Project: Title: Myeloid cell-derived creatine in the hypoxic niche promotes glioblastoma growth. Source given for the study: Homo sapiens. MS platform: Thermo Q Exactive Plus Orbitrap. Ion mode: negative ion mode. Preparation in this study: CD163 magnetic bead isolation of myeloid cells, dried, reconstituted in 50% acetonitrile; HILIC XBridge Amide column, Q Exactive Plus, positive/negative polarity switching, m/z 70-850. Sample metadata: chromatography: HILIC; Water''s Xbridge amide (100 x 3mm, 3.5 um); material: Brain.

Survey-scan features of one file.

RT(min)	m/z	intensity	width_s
3.78	477.1899	1.9e6	8
3.78	415.1922	1.7e6	8
3.78	177.0557	1.4e6	6
3.78	171.1027	1.4e6	20
3.78	313.2021	1.4e6	8
3.78	209.1183	9.9e5	16
3.78	540.2730	9.5e5	8
3.78	200.0929	9.1e5	12
3.78	580.3270	6.4e5	6
3.78	453.1903	5.3e5	8
3.78	479.1871	4.5e5	8
3.78	156.0013	4.4e5	74
3.78	193.0869	4.2e5	10
3.78	429.2055	4.0e5	6
3.78	165.0556	3.4e5	12
3.85	98.0247	3.1e6	8
3.85	88.0403	2.7e6	106
3.85	159.1027	2.7e6	12
3.85	61.0179	2.4e6	53
3.85	204.8714	1.9e6	10
3.85	206.8685	1.5e6	12
3.85	177.0405	1.3e6	41
3.85	201.0255	1.2e6	29
3.85	188.8975	9.3e5	14
3.85	411.2391	9.0e5	14
3.85	190.8947	7.3e5	8
3.85	495.2003	3.4e5	8
3.85	142.0509	3.0e5	39
3.85	163.0247	2.4e5	10
3.85	166.9155	2.3e5	8
3.85	168.9126	1.6e5	8
3.85	175.0612	1.4e5	16
3.85	144.9732	1.2e5	14
3.85	180.0415	9.2e4	39
3.88	217.0030	1.5e6	31
3.88	61.9880	7.3e5	8
3.88	568.2692	3.9e5	10
3.88	326.2087	3.5e5	8
3.88	193.0505	2.5e5	20
3.88	127.0148	2.4e5	137
3.88	147.0121	2.3e5	16
3.88	497.1995	1.8e5	10
3.88	600.3243	1.7e5	14
3.88	184.0614	1.2e5	8
3.88	150.0012	8.3e4	22
3.92	415.0222	8.0e5	12
3.92	110.9757	6.5e5	22
3.92	144.0455	2.0e5	16
3.92	202.9873	2.0e5	29
3.92	113.0549	1.9e5	31
3.92	272.0179	1.4e5	14
3.92	224.9685	1.4e5	8
3.92	99.0087	1.2e5	26
3.92	278.2206	1.1e5	26
3.92	240.0806	8.3e4	22
3.95	229.0577	2.7e6	18
3.95	116.0716	2.3e6	63
3.95	167.9317	1.2e6	12
3.95	183.9056	6.8e5	12
3.95	417.0187	3.2e5	12
3.95	185.9028	2.5e5	8
3.95	258.0021	2.2e5	12
3.95	367.0372	2.2e5	10
3.95	186.0520	2.1e5	31
3.95	95.0250	2.0e5	16
3.95	165.0669	1.6e5	14
3.95	224.0331	1.5e5	43
3.95	514.2842	1.3e5	16
3.95	157.0057	9.3e4	35
3.95	178.0439	8.0e4	18
3.95	217.0112	8.0e4	10
3.95	259.9988	7.9e4	10
3.98	146.9659	2.1e6	6
3.98	134.8946	1.7e6	10
3.98	135.0451	1.0e6	27
3.98	140.0353	9.1e5	22
3.98	392.2293	7.3e5	12
3.98	83.0251	6.0e5	18
3.98	599.3205	5.3e5	16
3.98	416.2290	3.5e5	14
3.98	169.9288	3.3e5	12
3.98	474.2356	1.4e5	16
3.98	400.1982	1.3e5	12
3.98	218.0063	1.2e5	18
4.01	98.0246	2.4e6	14
4.01	204.0335	7.0e5	26
4.01	394.0566	5.1e5	20
4.01	456.2243	2.2e5	16
4.01	440.2294	2.1e5	12
4.01	432.2242	1.8e5	14
4.01	326.0730	1.4e5	14
4.01	145.9497	1.4e5	14
4.01	201.0629	1.2e5	10
4.01	472.2191	1.2e5	18
4.01	195.8110	1.1e5	10
4.01	305.1720	9.3e4	20
4.01	454.2083	9.0e4	12
4.01	300.1088	8.5e4	16
4.01	91.0297	7.2e4	10
4.01	470.2037	6.8e4	14
4.05	209.9490	2.0e6	12
4.05	125.9000	5.2e5	8
4.05	165.0305	2.2e5	31
4.05	110.9579	1.9e5	18
4.05	159.9653	1.8e5	18
4.05	355.0549	1.2e5	12
4.05	225.9264	1.1e5	10
4.05	316.1038	1.0e5	22
4.05	430.2089	8.7e4	14
4.05	450.2346	8.5e4	14
4.05	341.2701	6.4e4	18
4.08	88.0403	2.7e6	22
4.08	130.9921	3.1e5	10
4.08	251.0520	2.4e5	20
4.08	387.2391	1.7e5	24
4.08	228.0260	1.4e5	16
4.08	119.0392	1.4e5	26
4.08	200.0232	1.2e5	24
4.08	128.0717	1.1e5	20
4.08	240.0875	1.0e5	12
4.08	134.8973	9.4e4	12
4.08	302.0545	9.1e4	12
4.08	139.0275	8.7e4	26
4.08	212.0928	8.4e4	26
4.08	141.9237	7.6e4	31
4.08	119.0698	6.8e4	27
4.08	185.0818	6.7e4	14
4.08	163.0612	6.3e4	16
4.11	134.8946	2.6e6	18
4.11	162.9399	8.6e5	22
4.11	136.8916	7.2e5	24
4.11	117.0193	7.0e5	27
4.11	334.0896	3.4e5	18
4.11	135.8948	2.8e5	26
4.11	138.9529	2.1e5	26
4.11	240.0360	1.2e5	20
4.11	154.0873	1.2e5	35
4.11	246.0076	1.1e5	31
4.11	268.0492	1.1e5	22
4.11	297.0381	1.1e5	18
4.11	63.9925	1.0e5	20
4.11	390.2286	1.0e5	14
4.11	164.9379	7.1e4	12
4.11	110.0359	6.7e4	29
4.15	133.9917	6.6e5	37
4.15	237.0363	3.6e5	24
4.15	124.9839	2.2e5	16
4.15	665.3092	1.7e5	16
4.15	154.0145	1.5e5	22
4.15	253.0312	1.5e5	18
4.15	132.9002	1.4e5	24
4.15	137.8918	1.2e5	26
4.15	309.0941	1.2e5	20
4.15	87.0198	1.1e5	26
4.15	162.9823	9.3e4	27
4.15	148.9701	9.1e4	12
4.15	175.0976	8.5e4	47
4.15	118.9995	6.8e4	20
4.18	135.9208	2.0e5	31
4.18	304.0261	1.8e5	22
4.18	332.1501	1.7e5	12
4.18	465.1450	1.0e5	12
4.18	149.0470	9.6e4	22
4.18	709.2801	8.0e4	16
4.18	228.0512	5.3e4	22
4.21	114.0560	2.5e6	35
4.21	237.0975	3.2e5	51
4.21	173.0203	2.3e5	27
4.21	299.0884	9.4e4	14
4.21	121.9439	8.0e4	18
4.21	123.0030	6.1e4	14
4.24	134.8651	8.0e5	29
4.24	181.0619	5.0e5	37
4.24	235.9534	4.5e5	27
4.24	220.0284	2.2e5	51
4.24	193.0093	8.0e4	18
4.24	241.1445	7.4e4	16
4.24	301.2387	7.4e4	18
4.28	121.0407	7.5e5	20
4.28	136.8631	4.1e5	33
4.28	96.9697	2.8e5	25
4.28	119.9469	2.1e5	20
4.28	330.1347	1.6e5	24
4.28	205.1081	1.5e5	57
4.28	138.0560	9.5e4	25
4.28	194.9887	8.3e4	12
4.28	143.9785	7.7e4	33
4.28	149.0104	7.6e4	16
4.31	176.0119	2.8e5	45
4.31	115.0764	1.8e5	61
4.31	119.0305	1.7e5	31
4.31	169.8339	1.4e5	27
4.31	102.0196	1.1e5	27
4.31	167.8367	9.0e4	27
4.31	120.9931	7.5e4	8
4.31	160.0403	6.2e4	22
4.31	309.0672	5.8e4	12
4.34	181.9951	1.9e6	31
4.34	114.9362	1.1e6	29
4.34	193.9950	2.5e5	29
